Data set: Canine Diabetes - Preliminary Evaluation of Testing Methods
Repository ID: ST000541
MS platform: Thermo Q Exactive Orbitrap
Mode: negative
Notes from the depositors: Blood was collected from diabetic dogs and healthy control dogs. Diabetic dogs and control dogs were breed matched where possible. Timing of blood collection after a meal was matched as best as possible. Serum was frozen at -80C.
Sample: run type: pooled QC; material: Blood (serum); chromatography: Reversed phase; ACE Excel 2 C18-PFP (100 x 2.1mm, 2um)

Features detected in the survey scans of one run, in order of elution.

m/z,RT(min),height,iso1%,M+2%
112.9990,0.29,2.6e5,-,-
92.0250,0.30,2.0e5,-,-
101.0243,0.30,5.2e4,-,-
88.9013,0.30,4.8e4,-,-
286.9334,0.30,4.2e4,-,-
178.9577,0.31,7.3e4,-,-
89.0238,0.32,9.0e4,-,-
92.0250,0.33,1.6e5,5,-
138.9649,0.34,4.0e4,-,-
92.0066,0.34,1.4e5,-,-
133.0143,0.35,1.2e5,-,-
148.9546,0.35,9.8e4,-,-
88.8993,0.35,7.6e4,-,-
88.9012,0.36,4.6e4,-,-
100.9879,0.38,9.1e4,-,-
268.9526,0.40,5.3e4,-,-
92.0250,0.40,1.3e5,-,-
312.9425,0.41,2.4e5,-,-
88.8993,0.41,6.5e4,-,-
196.9206,0.41,8.0e4,-,-
89.0765,0.42,5.9e4,-,-
246.9704,0.42,3.9e4,-,-
202.9693,0.43,5.4e4,-,-
84.9903,0.43,1.6e5,-,-
176.9360,0.44,6.9e4,-,-
330.9232,0.44,3.9e4,-,-
92.0066,0.44,1.3e5,-,-
186.9648,0.45,1.7e5,-,-
172.9701,0.45,5.0e4,-,-
118.9873,0.47,5.3e4,-,-
134.9939,0.47,1.8e5,-,-
92.0250,0.47,1.1e5,-,-
96.9598,0.48,1.1e5,-,-
100.9879,0.48,9.6e4,-,-
117.9863,0.48,1.6e5,-,-
98.0245,0.48,8.9e4,-,-
92.0250,0.49,9.2e4,-,-
88.9653,0.50,1.8e5,-,-
178.9834,0.51,2.0e5,-,-
89.0763,0.51,5.2e4,-,-
198.9362,0.51,1.9e5,-,-
424.9201,0.52,4.8e4,-,-
128.9805,0.52,8.6e4,-,-
204.9795,0.53,1.1e5,-,-
222.9356,0.53,1.1e5,-,-
266.9448,0.53,3.8e4,-,-
88.8992,0.54,7.6e4,-,-
278.9799,0.54,5.4e4,-,-
231.9782,0.54,3.3e4,-,-
232.9744,0.55,1.4e5,-,-
132.9950,0.55,7.6e4,-,-
246.9260,0.55,3.4e4,-,-
213.8530,0.55,3.3e4,-,-
164.9625,0.55,1.5e5,-,-
190.9413,0.55,1.5e5,-,-
201.8020,0.55,1.3e5,-,-
92.0251,0.55,8.6e4,-,-
193.8156,0.55,7.2e4,-,-
184.9436,0.55,5.4e4,-,-
210.9497,0.55,5.1e4,-,-
290.9155,0.55,4.5e4,-,-
168.9307,0.55,4.2e4,-,-
179.8419,0.55,4.0e4,-,-
342.9135,0.55,3.9e4,-,-
332.9229,0.55,3.5e4,-,-
270.9286,0.55,2.1e5,8,-
266.9531,0.55,1.9e5,-,-
196.9439,0.55,1.7e5,-,-
210.9619,0.55,1.5e5,-,-
166.9332,0.55,1.4e5,-,-
209.8336,0.55,1.2e5,-,-
218.9696,0.55,1.1e5,-,-
294.9467,0.55,1.1e5,-,-
222.9845,0.55,1.1e5,-,-
252.9964,0.55,1.0e5,-,-
194.9896,0.55,9.5e4,-,-
140.9541,0.55,9.4e4,-,-
246.9651,0.55,8.6e4,-,-
334.9396,0.55,7.3e4,-,-
213.9573,0.55,6.7e4,-,-
192.9569,0.55,6.5e4,-,-
292.9313,0.55,5.9e4,-,-
216.9543,0.55,5.5e4,-,-
158.8468,0.55,5.4e4,-,-
272.9448,0.55,5.4e4,-,-
161.8498,0.55,5.3e4,-,-
106.9928,0.55,5.2e4,-,-
122.9881,0.55,5.1e4,-,-
210.9229,0.55,5.1e4,-,-
338.9161,0.55,5.0e4,-,-
248.9471,0.55,4.8e4,-,-
278.9014,0.55,4.1e4,-,-
177.8449,0.55,4.0e4,-,-
312.8952,0.55,3.8e4,-,-
306.9427,0.55,3.8e4,-,-
362.9339,0.55,3.7e4,-,-
406.8895,0.55,3.4e4,-,-
264.9360,0.56,1.6e5,-,-
254.9399,0.56,1.6e5,4,-
308.9250,0.56,1.5e5,-,-
134.9880,0.56,1.2e5,-,-
125.8732,0.56,1.1e5,-,-
496.8857,0.56,9.1e4,10,-
130.9559,0.56,8.4e4,-,-
236.9415,0.56,7.9e4,-,-
194.9283,0.56,7.2e4,-,-
225.0016,0.56,7.2e4,-,-
127.8702,0.56,7.0e4,-,-
426.8961,0.56,6.4e4,-,-
212.9385,0.56,5.2e4,-,-
518.8666,0.56,4.2e4,-,-
196.9853,0.56,4.1e4,-,-
166.8331,0.56,4.0e4,-,-
76.9817,0.56,3.6e4,-,-
226.9445,0.56,1.1e5,-,-
163.8470,0.56,5.8e4,-,-
280.9408,0.57,2.2e5,-,-
376.8883,0.57,1.3e5,-,-
332.8998,0.57,1.1e5,-,-
420.8785,0.57,9.7e4,-,-
203.9830,0.57,3.3e4,-,-
252.9461,0.58,8.2e4,-,-
215.8683,0.58,5.8e4,-,-
264.9633,0.58,3.3e4,-,-
308.9330,0.58,8.9e4,-,-
474.8318,0.58,4.0e4,-,-
378.8841,0.58,4.8e4,-,-
270.9140,0.58,3.6e4,-,-
200.9531,0.59,1.6e5,-,-
136.8717,0.59,1.3e5,-,-
340.8859,0.59,1.3e5,-,-
178.8651,0.59,1.2e5,-,-
182.8596,0.59,9.1e4,-,-
400.8388,0.59,8.8e4,-,-
270.8831,0.59,8.7e4,-,-
294.8851,0.59,7.6e4,-,-
450.8419,0.59,7.5e4,-,-
89.0751,0.59,6.6e4,-,-
144.9445,0.59,6.5e4,-,-
138.8698,0.59,6.1e4,-,-
286.9342,0.59,5.3e4,-,-
330.9250,0.59,5.3e4,-,-
198.9040,0.59,5.3e4,-,-
130.9656,0.59,4.2e4,-,-
488.8209,0.59,3.7e4,-,-
184.8574,0.59,3.7e4,-,-
430.8409,0.59,3.5e4,-,-
358.8776,0.59,3.4e4,-,-
360.8785,0.59,2.5e5,-,-
288.9364,0.59,2.2e5,22,17
270.8982,0.59,2.0e5,-,-
244.9036,0.59,2.0e5,-,-
262.8698,0.59,1.7e5,-,-
334.9197,0.59,1.6e5,-,-
180.8620,0.59,1.6e5,-,-
230.9555,0.59,1.5e5,-,-
434.8697,0.59,1.4e5,-,-
346.8880,0.59,1.2e5,-,-
208.9170,0.59,1.2e5,-,-
240.8968,0.59,1.1e5,-,-
318.8709,0.59,1.1e5,-,-
154.9330,0.59,1.1e5,-,-
524.8629,0.59,9.2e4,-,-
286.9205,0.59,8.0e4,-,-
390.8781,0.59,8.0e4,-,-
532.8134,0.59,7.9e4,-,-
350.8902,0.59,6.6e4,-,-
242.8932,0.59,6.6e4,-,-
418.8292,0.59,6.4e4,-,-
246.9577,0.59,5.8e4,-,-
622.8065,0.59,5.3e4,-,-
444.8303,0.59,5.0e4,-,-
314.8891,0.59,4.7e4,-,-
392.8283,0.59,4.2e4,-,-
310.9171,0.59,4.0e4,-,-
388.8744,0.59,4.0e4,-,-
500.8004,0.59,3.9e4,-,-
243.9049,0.59,3.6e4,-,-
357.8787,0.59,3.4e4,-,-
260.8976,0.59,3.4e4,-,-
240.9277,0.59,2.4e5,-,-
269.8989,0.59,1.8e5,-,-
178.9491,0.59,1.3e5,-,-
130.9837,0.59,1.2e5,18,19
403.8686,0.59,1.0e5,-,-
196.9071,0.59,9.5e4,-,-
102.9486,0.59,9.2e4,-,-
136.9324,0.59,9.1e4,-,-
372.9012,0.59,8.9e4,-,-
432.8595,0.59,8.1e4,-,-
148.9495,0.59,7.7e4,-,-
226.9661,0.59,7.5e4,-,-
156.9297,0.59,6.5e4,-,-
282.9363,0.59,6.3e4,-,-
268.8978,0.59,6.3e4,-,-
314.8725,0.59,5.9e4,-,-
88.9010,0.59,5.5e4,-,-
370.8859,0.59,5.3e4,-,-
516.8458,0.59,5.2e4,-,-
352.9308,0.59,5.2e4,-,-
